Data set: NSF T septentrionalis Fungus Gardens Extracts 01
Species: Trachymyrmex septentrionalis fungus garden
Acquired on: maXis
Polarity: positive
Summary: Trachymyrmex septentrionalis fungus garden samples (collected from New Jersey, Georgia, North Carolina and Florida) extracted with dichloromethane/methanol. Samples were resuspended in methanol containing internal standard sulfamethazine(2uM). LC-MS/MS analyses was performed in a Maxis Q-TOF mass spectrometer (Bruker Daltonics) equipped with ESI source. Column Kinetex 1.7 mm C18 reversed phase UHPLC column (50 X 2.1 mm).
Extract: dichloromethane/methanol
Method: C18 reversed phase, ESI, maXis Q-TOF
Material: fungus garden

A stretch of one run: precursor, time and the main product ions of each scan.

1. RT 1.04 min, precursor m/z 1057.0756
m/z,Rel. Int. %
943.9967,100
945.0090,31
517.4800,16
540.4921,14
796.0529,12
561.5184,11
1007.9657,11
443.1052,10
818.3375,10
520.0485,10
872.0353,10
533.0813,10
834.7630,10
903.9166,10
904.4437,9
1030.8885,9
784.9418,8
786.9230,8

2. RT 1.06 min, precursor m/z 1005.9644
m/z,Rel. Int. %
943.9901,100
1005.9612,76
922.0095,25
642.8400,17
543.4866,17
547.9963,15
275.1182,13
735.9614,13
406.0110,12
433.0855,12
612.1362,12
757.6091,11
779.3572,10
908.8553,10
337.2162,10
868.1962,9
944.9892,9
522.2267,8

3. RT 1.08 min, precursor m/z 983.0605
m/z,Rel. Int. %
922.0069,100
923.0098,23
944.0010,12
583.9163,12
420.9823,11
297.0909,10
507.4877,10
337.0698,9
517.8309,9
623.0918,9
771.0873,8
726.6931,8
665.1737,8
831.8373,8
836.8821,7
924.0129,7
763.9382,7
555.6199,7

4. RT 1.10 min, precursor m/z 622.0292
m/z,Rel. Int. %
622.0291,100
289.9498,21
473.1364,21
214.0663,16
466.1028,15
221.0705,15
301.1888,15
374.9047,14
356.8562,14
534.0310,14
557.8681,13
469.1406,13
385.1454,12
392.4409,12
353.0885,12
500.1635,12
253.1790,11
352.0817,11

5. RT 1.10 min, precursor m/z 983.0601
m/z,Rel. Int. %
922.0150,100
923.0054,30
584.8057,13
709.5335,11
466.4951,11
748.3961,11
694.8688,10
226.9604,10
782.8814,9
525.0778,8
627.0583,8
763.6533,8
943.9934,8
684.0727,8
835.9576,7
789.9745,7
702.8595,7
946.3167,6

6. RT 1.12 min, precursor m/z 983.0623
m/z,Rel. Int. %
922.0123,100
943.9868,26
478.8098,20
712.9173,17
284.1049,16
487.5560,15
566.1967,15
726.4551,14
507.2480,13
755.3932,13
805.0982,13
622.0714,13
447.1563,12
904.8878,11
923.0248,11
922.1070,11
533.5722,11
306.1087,10

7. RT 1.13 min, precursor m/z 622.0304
m/z,Rel. Int. %
622.0314,100
411.1208,15
439.2130,14
216.1274,12
365.1070,12
407.1068,12
246.9277,12
478.9860,12
540.0026,11
262.9110,11
413.9757,11
455.9708,10
356.1013,10
222.8834,10
502.7385,10
293.1559,10
423.1537,10
460.5073,9

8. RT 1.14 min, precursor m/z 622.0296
m/z,Rel. Int. %
622.0259,100
540.0035,10
443.1457,10
561.6721,9
231.1109,8
212.1321,8
455.9787,8
484.9053,7
453.0408,7
413.9693,6
519.0844,6
312.0985,6
348.0620,6
569.2881,6
474.7696,6
504.9643,6
373.9653,6
477.9903,6

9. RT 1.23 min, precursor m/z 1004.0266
m/z,Rel. Int. %
943.9833,100
944.9883,30
615.6572,21
501.5416,21
237.0279,19
652.9685,17
726.1577,17
634.8832,16
673.1086,16
928.9755,15
922.0183,14
727.5254,14
859.2203,14
918.9484,14
237.1181,13
756.5408,13
424.1602,13
669.4979,12

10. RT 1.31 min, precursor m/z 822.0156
m/z,Rel. Int. %
822.0215,100
384.9405,29
502.7411,29
399.2392,28
632.0869,28
542.7244,27
620.1316,26
258.9156,25
803.3312,24
524.4938,24
615.4735,23
685.9481,22
422.0623,21
605.0256,20
544.2114,20
313.0135,20
514.8403,20
510.0404,18

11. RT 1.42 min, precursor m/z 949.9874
m/z,Rel. Int. %
922.0074,100
941.4789,31
946.0096,24
375.9272,17
948.0045,17
770.9543,16
652.4315,15
509.1513,15
826.4799,14
940.9760,14
687.4534,14
868.6343,14
642.8012,13
944.9893,13
517.0095,12
778.7740,12
720.0522,12
946.9811,12

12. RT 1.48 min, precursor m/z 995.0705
m/z,Rel. Int. %
922.0093,100
923.0076,27
687.0632,11
488.3286,10
807.6727,10
923.0617,10
689.3087,9
560.8203,9
619.0279,9
799.9780,8
682.0414,8
759.1357,8
833.7325,8
820.8337,8
511.1273,7
662.1127,7
806.5178,7
678.8730,7

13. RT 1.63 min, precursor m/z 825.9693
m/z,Rel. Int. %
825.9752,100
821.9996,14
553.8940,10
585.9008,9
355.9272,8
600.9904,8
566.9039,8
629.5616,8
387.9087,7
571.9993,7
553.5043,7
402.1018,7
440.1694,7
636.8877,7
630.2226,7
610.1217,7
512.0579,6
732.7868,6

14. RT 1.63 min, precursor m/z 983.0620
m/z,Rel. Int. %
922.0097,100
923.0117,30
730.9385,16
525.9854,13
726.1620,12
923.9882,12
494.0869,10
970.0007,10
655.0189,10
682.5772,10
606.2380,10
806.6815,9
926.2003,9
647.9441,9
913.6202,9
706.6148,9
697.1246,9
744.8367,8

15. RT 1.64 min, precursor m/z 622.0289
m/z,Rel. Int. %
622.0284,100
227.0831,21
359.8148,18
548.0927,18
198.9881,16
355.8813,16
329.2025,15
445.9372,15
476.0333,14
385.9950,13
432.0619,13
333.1824,12
507.2154,12
238.0735,12
527.4875,11
223.0653,10
517.0889,10
321.9650,9

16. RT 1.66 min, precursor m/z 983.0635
m/z,Rel. Int. %
922.0203,100
923.0206,15
700.8064,13
799.1880,11
625.0506,10
365.1184,10
687.2054,10
691.7996,9
943.9742,9
880.0646,9
743.1775,8
713.8459,8
944.9693,8
679.3953,8
866.9019,8
924.0328,7
893.8696,7
673.2039,7

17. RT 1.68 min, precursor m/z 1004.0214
m/z,Rel. Int. %
943.9926,100
944.9884,19
654.9456,15
652.5138,14
748.0396,13
547.5463,13
372.2373,12
684.9501,12
351.3987,12
479.5264,12
756.7295,11
937.1597,11
657.5736,11
429.9097,10
720.8276,10
748.9717,10
830.0012,9
899.8919,9

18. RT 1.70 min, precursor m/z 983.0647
m/z,Rel. Int. %
922.0066,100
922.0554,50
943.9882,30
923.0208,20
586.9208,16
923.0813,15
563.3568,14
355.9760,13
460.7997,13
532.7055,13
285.0894,12
607.9964,12
365.9583,12
804.4767,12
946.0037,12
488.8309,11
335.1454,11
591.9828,11

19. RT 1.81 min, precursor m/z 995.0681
m/z,Rel. Int. %
922.0052,100
923.0053,37
724.3965,20
454.4071,16
924.0217,14
450.4949,14
431.4935,13
604.1198,12
840.5979,12
757.8087,11
732.9732,11
686.1318,10
925.2563,10
492.9133,9
714.5187,9
406.4247,9
621.9980,8
663.6769,8

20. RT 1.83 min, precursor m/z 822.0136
m/z,Rel. Int. %
822.0210,100
473.0599,38
222.0240,30
509.5814,30
485.0766,28
608.0413,27
660.9947,27
608.8219,26
529.1086,23
767.8372,21
389.9656,21
460.9464,19
691.5300,19
413.1259,18
586.8495,18
392.1090,17
529.8359,17
820.3606,17

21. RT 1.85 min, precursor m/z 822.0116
m/z,Rel. Int. %
822.0222,100
613.5911,30
606.0627,23
497.4631,22
725.3430,18
492.7666,15
446.9162,14
589.9954,14
588.8389,13
419.3756,13
508.9796,12
548.0186,12
365.8151,11
693.9669,11
577.0800,10
669.8326,10
748.2757,9
783.9861,9

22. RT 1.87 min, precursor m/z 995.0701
m/z,Rel. Int. %
922.0057,100
923.0155,37
379.9599,18
819.0050,14
539.5303,13
637.6418,13
924.0271,13
921.9192,12
793.9926,12
866.2066,12
486.8963,12
841.4997,10
559.8316,10
627.1282,10
684.2095,10
677.9712,10
614.6468,9
661.8782,8

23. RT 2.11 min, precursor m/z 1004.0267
m/z,Rel. Int. %
943.9928,100
944.9963,46
700.6459,21
669.6885,18
746.9086,17
657.9451,16
565.1655,15
718.8564,13
408.4596,13
641.1039,12
720.0703,12
772.9884,12
882.0402,12
417.9563,12
723.1859,12
620.7621,11
498.5067,11
436.1247,10

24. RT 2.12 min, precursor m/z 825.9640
m/z,Rel. Int. %
825.9630,100
822.0342,19
551.5187,12
676.9550,11
602.8829,10
575.2129,10
823.0331,10
593.8527,9
634.9208,8
292.0307,8
298.8371,8
579.0719,7
670.9609,7
693.9544,7
538.6925,7
466.9977,7
543.5231,7
619.5583,7

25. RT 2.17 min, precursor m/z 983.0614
m/z,Rel. Int. %
922.0138,100
378.3136,14
363.1436,13
408.4833,13
887.8590,12
923.0115,12
590.9467,10
753.8736,10
943.9862,9
618.9771,9
803.3149,8
923.1536,8
688.1279,8
944.0498,8
699.9767,7
696.6425,7
922.1638,7
676.0870,7

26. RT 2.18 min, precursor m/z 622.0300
m/z,Rel. Int. %
622.0266,100
391.9730,13
454.8786,13
311.1970,12
506.0276,12
412.1254,12
447.0625,12
282.1601,12
384.0948,12
558.0121,12
407.1062,11
475.9900,11
490.9854,11
447.1556,10
539.2779,10
418.9034,10
446.9562,10
362.9755,10

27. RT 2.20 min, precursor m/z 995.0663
m/z,Rel. Int. %
922.0171,100
923.0168,32
416.4282,12
611.0452,12
480.4940,12
396.9632,11
801.9542,11
932.6016,11
437.0343,10
465.1039,9
660.9042,8
383.1920,8
729.5115,8
923.9937,7
649.9539,7
959.4500,7
651.2038,6
614.7252,6

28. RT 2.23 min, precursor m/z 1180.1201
m/z,Rel. Int. %
259.1171,100
260.1277,17
870.3454,13
228.1234,12
943.9890,11
669.8924,11
1031.0549,11
822.1224,10
1071.9346,10
621.5161,10
922.0002,9
1096.6337,9
958.4752,9
944.9836,8
879.3438,8
787.7462,8
1026.1622,8
1156.1033,8

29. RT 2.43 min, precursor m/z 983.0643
m/z,Rel. Int. %
922.0192,100
923.0146,39
682.1927,29
815.6270,23
647.5651,22
632.8560,21
665.5359,19
690.6462,18
690.6903,17
569.9967,16
728.4008,16
835.1894,16
464.0747,15
706.8530,15
738.9371,15
450.1966,14
922.1174,14
265.1306,14

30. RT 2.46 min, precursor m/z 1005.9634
m/z,Rel. Int. %
943.9941,100
1005.9630,93
692.0897,15
775.9396,15
771.0414,15
946.0151,14
922.0065,14
940.9648,13
846.5472,12
678.6030,12
420.1150,12
223.1274,11
625.4138,11
496.0635,11
528.1905,11
734.9803,11
593.6531,10
820.7649,10
